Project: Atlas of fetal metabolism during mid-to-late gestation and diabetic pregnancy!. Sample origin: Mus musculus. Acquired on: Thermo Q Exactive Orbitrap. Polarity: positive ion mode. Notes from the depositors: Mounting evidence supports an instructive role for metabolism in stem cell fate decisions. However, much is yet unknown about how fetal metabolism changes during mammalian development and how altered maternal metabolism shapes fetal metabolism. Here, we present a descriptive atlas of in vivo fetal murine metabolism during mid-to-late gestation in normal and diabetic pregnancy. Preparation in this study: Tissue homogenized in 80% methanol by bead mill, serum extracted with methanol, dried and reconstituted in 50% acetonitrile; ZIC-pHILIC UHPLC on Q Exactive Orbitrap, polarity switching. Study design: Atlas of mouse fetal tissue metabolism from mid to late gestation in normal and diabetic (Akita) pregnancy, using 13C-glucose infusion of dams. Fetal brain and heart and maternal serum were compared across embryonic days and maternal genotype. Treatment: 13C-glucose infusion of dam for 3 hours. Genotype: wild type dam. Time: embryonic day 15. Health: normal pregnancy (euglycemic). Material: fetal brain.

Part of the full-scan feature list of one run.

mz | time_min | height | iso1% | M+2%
621.567 | 15.90 | 7.0e3 | - | -
199.014 | 15.90 | 4.7e3 | - | -
205.118 | 15.90 | 4.6e3 | - | -
156.990 | 15.97 | 1.1e4 | - | -
256.982 | 15.97 | 7.7e3 | - | -
189.148 | 15.97 | 4.9e3 | - | -
253.966 | 15.97 | 4.8e3 | - | -
421.320 | 15.97 | 4.1e3 | - | -
212.014 | 16.02 | 3.0e4 | - | -
373.943 | 16.02 | 7.6e3 | - | -
305.250 | 16.02 | 6.0e3 | - | -
151.086 | 16.02 | 5.9e3 | - | -
118.100 | 16.02 | 5.7e3 | - | -
118.090 | 16.02 | 5.0e3 | - | -
154.086 | 16.02 | 4.5e3 | - | -
212.128 | 16.08 | 5.0e4 | - | -
137.983 | 16.08 | 3.6e4 | - | -
212.138 | 16.08 | 1.4e4 | - | -
221.023 | 16.08 | 5.8e3 | - | -
140.021 | 16.08 | 5.3e3 | - | -
257.966 | 16.14 | 6.7e3 | - | -
150.026 | 16.14 | 5.1e3 | - | -
112.076 | 16.14 | 5.0e3 | - | -
138.055 | 16.14 | 4.5e3 | - | -
212.058 | 16.19 | 3.6e4 | - | -
100.024 | 16.19 | 5.4e3 | - | -
454.868 | 16.19 | 5.3e3 | - | -
122.006 | 16.25 | 5.0e4 | - | -
212.174 | 16.25 | 3.3e4 | - | -
198.000 | 16.25 | 3.1e4 | - | -
277.956 | 16.25 | 8.7e3 | - | -
337.939 | 16.25 | 7.3e3 | - | -
113.071 | 16.25 | 6.1e3 | - | -
182.117 | 16.25 | 4.1e3 | - | -
260.997 | 16.31 | 7.6e3 | - | -
198.016 | 16.31 | 5.5e3 | - | -
155.990 | 16.31 | 5.3e3 | - | -
160.108 | 16.31 | 5.2e3 | - | -
166.097 | 16.31 | 4.8e3 | - | -
180.903 | 16.31 | 4.5e3 | - | -
135.080 | 16.31 | 4.2e3 | - | -
274.993 | 16.37 | 2.4e4 | - | -
239.963 | 16.37 | 1.1e4 | - | -
261.945 | 16.37 | 7.7e3 | - | -
227.199 | 16.37 | 6.8e3 | - | -
452.879 | 16.37 | 6.2e3 | - | -
279.092 | 16.37 | 5.7e3 | - | -
304.935 | 16.37 | 5.6e3 | - | -
226.107 | 16.37 | 5.1e3 | - | -
80.050 | 16.37 | 4.6e3 | - | -
351.936 | 16.43 | 2.2e4 | - | -
251.977 | 16.43 | 1.8e4 | - | -
212.078 | 16.43 | 1.3e4 | - | -
378.899 | 16.43 | 1.2e4 | - | -
450.009 | 16.43 | 6.6e3 | - | -
311.943 | 16.43 | 5.5e3 | - | -
250.993 | 16.48 | 2.4e4 | - | -
212.071 | 16.48 | 1.4e4 | - | -
247.982 | 16.48 | 1.4e4 | - | -
290.033 | 16.48 | 1.3e4 | - | -
437.923 | 16.48 | 6.9e3 | - | -
219.988 | 16.48 | 6.4e3 | - | -
545.996 | 16.48 | 6.3e3 | - | -
197.008 | 16.54 | 1.5e4 | - | -
233.967 | 16.54 | 1.2e4 | - | -
100.039 | 16.54 | 4.9e3 | - | -
297.959 | 16.60 | 2.9e4 | - | -
216.195 | 16.60 | 5.3e3 | - | -
453.901 | 16.60 | 4.4e3 | - | -
174.000 | 16.65 | 1.6e4 | - | -
375.936 | 16.65 | 1.3e4 | - | -
227.163 | 16.65 | 4.1e3 | - | -
187.132 | 16.71 | 6.3e3 | - | -
323.168 | 16.71 | 5.5e3 | - | -
298.921 | 16.71 | 4.5e3 | - | -
212.013 | 16.77 | 4.2e4 | - | -
346.980 | 16.77 | 1.7e4 | - | -
221.016 | 16.77 | 1.2e4 | - | -
157.028 | 16.77 | 1.0e4 | - | -
403.936 | 16.77 | 9.4e3 | - | -
180.002 | 16.77 | 8.8e3 | - | -
245.019 | 16.77 | 8.2e3 | - | -
123.007 | 16.77 | 6.5e3 | - | -
281.969 | 16.77 | 5.8e3 | - | -
299.955 | 16.77 | 5.1e3 | - | -
419.913 | 16.77 | 4.7e3 | - | -
423.181 | 16.77 | 4.6e3 | - | -
137.024 | 16.77 | 4.2e3 | - | -
143.039 | 16.83 | 1.3e5 | - | -
212.060 | 16.83 | 4.6e4 | - | -
300.922 | 16.83 | 1.0e4 | - | -
325.959 | 16.83 | 7.9e3 | - | -
710.219 | 16.83 | 5.3e3 | - | -
159.101 | 16.83 | 5.0e3 | - | -
212.120 | 16.89 | 1.1e4 | - | -
352.970 | 16.89 | 4.6e3 | - | -
138.066 | 16.89 | 4.5e3 | - | -
197.016 | 16.94 | 6.6e4 | - | -
212.104 | 16.94 | 4.5e4 | - | -
173.016 | 16.94 | 1.5e4 | - | -
